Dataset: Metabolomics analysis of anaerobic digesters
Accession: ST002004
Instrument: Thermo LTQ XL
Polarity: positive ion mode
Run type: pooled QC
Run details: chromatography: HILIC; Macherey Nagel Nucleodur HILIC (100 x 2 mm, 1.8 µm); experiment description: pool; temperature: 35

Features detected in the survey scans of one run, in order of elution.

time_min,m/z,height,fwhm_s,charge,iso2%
16.40,268.097,1.9e4,11,-,-
16.40,158.986,1.7e4,32,-,-
16.40,117.113,1.2e4,6,-,-
16.40,83.060,9.3e3,22,-,-
16.40,195.122,8.4e3,8,-,-
16.41,114.091,1.9e4,7,-,-
16.41,459.350,1.3e4,7,-,-
16.41,218.974,8.6e3,11,-,-
16.42,104.992,2.7e4,43,-,-
16.42,157.998,8.4e3,9,-,-
16.44,197.955,1.2e4,11,-,-
16.45,176.139,3.1e4,36,-,-
16.45,98.975,2.2e4,6,-,-
16.45,104.992,2.2e4,12,-,-
16.45,117.113,1.9e4,48,-,-
16.45,165.107,1.3e4,37,-,-
16.45,193.143,9.9e3,21,-,-
16.45,82.970,9.3e3,11,-,-
16.45,155.154,9.2e3,38,-,-
16.45,261.047,8.2e3,12,-,-
16.47,151.096,1.9e4,33,-,-
16.47,105.042,1.6e4,6,-,-
16.47,243.287,1.4e4,20,-,-
16.47,199.180,1.1e4,10,-,-
16.47,166.114,9.0e3,14,-,-
16.47,232.929,8.0e3,10,-,-
16.48,223.005,1.8e4,9,-,-
16.48,242.087,1.2e4,16,-,-
16.48,261.131,1.1e4,7,-,-
16.50,164.106,6.1e4,9,-,-
16.51,268.097,2.6e4,4,-,-
16.51,321.957,8.5e3,11,-,-
16.53,158.996,2.7e5,17,-,-
16.53,207.158,9.8e3,7,-,-
16.53,197.960,8.4e3,5,-,-
16.54,164.120,9.4e3,4,-,-
16.54,274.274,8.7e3,14,-,-
16.57,98.975,2.0e4,13,-,-
16.57,325.069,1.4e4,11,-,-
16.57,81.520,9.2e3,8,-,-
16.57,83.060,9.0e3,10,-,-
16.57,309.098,8.9e3,16,-,-
16.59,325.072,1.8e4,15,-,-
16.59,206.992,1.5e4,8,-,-
16.59,420.279,9.9e3,5,-,-
16.59,82.026,9.5e3,12,-,-
16.59,225.002,9.4e3,20,-,-
16.59,330.336,8.6e3,11,-,-
16.59,172.152,7.7e3,6,-,-
16.60,77.071,2.7e4,17,-,-
16.60,146.094,1.4e4,11,-,-
16.60,344.167,1.1e4,7,-,-
16.62,88.075,1.1e5,144,-,-
16.62,105.042,2.0e4,51,-,-
16.62,167.963,1.6e4,47,-,-
16.62,124.086,1.5e4,52,-,-
16.62,326.067,1.4e4,14,-,-
16.62,286.107,1.3e4,12,-,-
16.62,218.943,1.0e4,14,-,-
16.63,200.027,3.0e4,29,-,-
16.63,112.895,2.4e4,34,-,-
16.63,286.119,2.1e4,13,-,-
16.63,181.979,1.3e4,35,-,-
16.63,199.001,1.2e4,50,-,-
16.63,159.999,9.7e3,16,-,-
16.63,163.132,8.3e3,11,-,-
16.65,411.321,8.9e3,11,-,-
16.66,191.022,9.4e3,25,-,-
16.68,546.399,1.5e4,7,-,-
16.68,356.472,1.2e4,6,-,-
16.69,139.990,1.2e4,18,-,-
16.69,306.263,8.8e3,12,-,-
16.71,120.966,8.1e4,97,-,-
16.71,164.079,1.3e4,33,-,-
16.71,317.988,7.9e3,5,-,-
16.72,96.921,1.8e4,20,-,-
16.74,158.996,2.4e5,32,-,-
16.74,207.159,1.1e4,28,-,-
16.74,79.990,1.0e4,8,-,-
16.75,105.042,1.8e4,5,-,-
16.75,60.057,9.9e3,17,-,-
16.75,321.957,9.1e3,12,-,-
16.75,200.031,7.8e3,7,-,-
16.77,104.107,1.6e4,17,-,-
16.78,88.075,8.6e4,21,-,-
16.78,257.967,7.6e3,11,-,-
16.80,114.892,8.9e3,25,-,-
16.81,164.140,1.3e4,24,-,-
16.81,139.991,1.2e4,29,-,-
16.81,200.014,1.1e4,18,-,-
16.81,307.488,9.5e3,15,-,-
16.84,523.301,3.4e4,7,-,-
16.84,206.991,3.0e4,47,-,-
16.84,274.273,9.2e3,13,-,-
16.84,143.994,8.4e3,4,-,-
16.84,135.101,7.6e3,15,-,-
16.86,98.975,1.8e4,11,-,-
16.86,114.091,1.7e4,43,-,-
16.86,217.104,1.0e4,20,-,-
16.87,200.028,1.8e4,15,-,-
16.87,567.328,1.5e4,53,-,-
16.89,163.968,5.6e4,111,-,-
16.89,325.072,1.2e4,12,-,-
16.89,317.989,1.2e4,19,-,-
16.90,118.086,3.3e4,53,-,-
16.90,180.987,1.1e4,13,-,-
16.90,150.094,7.5e3,13,-,-
16.91,279.158,2.4e4,7,-,-
16.91,165.050,1.0e4,11,-,-
16.91,82.026,9.4e3,12,-,-
16.93,130.158,1.3e5,256,-,-
16.93,98.975,1.6e4,4,-,-
16.93,243.287,1.2e4,17,-,-
16.94,306.263,8.8e3,5,-,-
16.96,65.019,1.0e4,15,-,-
16.97,286.107,1.1e4,9,-,-
16.97,165.115,8.5e3,17,-,-
16.97,194.542,8.0e3,49,-,-
16.99,267.172,1.2e4,6,-,-
16.99,524.305,9.3e3,6,-,-
16.99,59.063,8.1e3,8,-,-
17.00,74.096,1.5e5,120,-,-
17.00,171.149,6.1e4,290,-,-
17.00,325.072,1.8e4,13,-,-
17.00,420.280,1.1e4,20,-,-
17.00,81.520,1.0e4,10,-,-
17.00,611.354,9.5e3,15,-,-
17.02,218.033,2.6e5,72,-,-
17.02,287.116,7.6e4,53,-,-
17.02,101.070,5.0e4,27,-,-
17.02,204.994,4.7e4,43,-,-
17.02,104.992,2.5e4,28,-,-
17.02,153.090,1.0e4,60,-,-
17.02,480.278,9.2e3,7,-,-
17.02,411.321,8.8e3,12,-,-
17.02,72.879,7.6e3,38,-,-
17.03,262.981,1.4e4,36,-,-
17.05,118.086,2.6e4,12,-,-
17.08,164.118,1.2e4,7,-,-
17.08,288.117,9.8e3,50,-,-
17.08,277.104,8.9e3,12,-,-
17.09,164.114,3.3e4,7,-,-
17.09,77.071,1.9e4,14,-,-
17.09,268.103,1.6e4,34,-,-
17.09,326.067,1.2e4,21,-,-
17.11,81.987,4.1e4,22,-,-
17.11,105.042,1.6e4,13,-,-
17.11,256.949,1.2e4,45,-,-
17.11,195.122,1.0e4,10,-,-
17.11,307.487,8.3e3,9,-,-
17.12,117.113,1.2e4,39,-,-
17.12,83.060,1.2e4,21,-,-
17.12,166.113,9.8e3,32,-,-
17.12,150.094,9.8e3,12,-,-
17.12,309.099,8.8e3,12,-,-
17.14,146.093,2.2e4,25,-,-
17.14,98.975,1.8e4,30,-,-
17.14,455.347,1.6e4,27,-,-
17.14,177.006,8.8e3,29,-,-
17.15,200.027,2.9e4,12,-,-
17.15,104.992,2.2e4,22,-,-
17.15,286.108,1.5e4,18,-,-
17.15,302.305,1.3e4,15,-,-
17.15,240.015,1.2e4,37,-,-
17.15,277.477,9.2e3,8,-,-
17.17,124.087,1.8e4,4,-,-
17.17,546.398,1.3e4,52,-,-
17.17,96.921,1.2e4,26,-,-
17.17,168.122,9.9e3,33,-,-
17.17,411.321,8.2e3,8,-,-
17.18,164.116,2.2e4,13,-,-
17.18,77.071,1.4e4,6,-,-
17.18,193.143,9.6e3,32,-,-
17.20,225.002,1.0e4,8,-,-
17.21,286.106,1.1e4,20,-,-
17.21,391.224,9.2e3,9,-,-
17.21,159.999,9.2e3,15,-,-
17.21,232.928,9.0e3,15,-,-
17.23,273.167,8.5e3,8,-,-
17.24,165.965,3.0e4,98,-,-
17.24,242.087,1.2e4,38,-,-
17.24,202.019,1.0e4,4,-,-
17.24,131.162,8.5e3,13,-,-
17.26,81.987,4.6e4,59,-,-
17.27,165.109,2.1e5,71,-,-
17.27,158.996,1.9e5,47,-,-
17.27,141.005,2.1e4,9,-,-
17.27,114.892,1.2e4,62,-,-
17.27,207.158,1.1e4,9,-,-
17.27,309.097,9.3e3,5,-,-
17.27,197.960,8.2e3,6,-,-
17.29,286.120,1.3e4,15,-,-
17.29,139.987,9.9e3,10,-,-
17.29,356.352,7.6e3,12,-,-
17.30,112.895,2.3e4,7,-,-
17.30,124.095,1.5e4,6,-,-
17.30,199.001,1.4e4,27,-,-
17.30,104.106,1.3e4,39,-,-
17.30,256.952,1.2e4,29,-,-
17.32,158.012,1.0e5,76,-,-
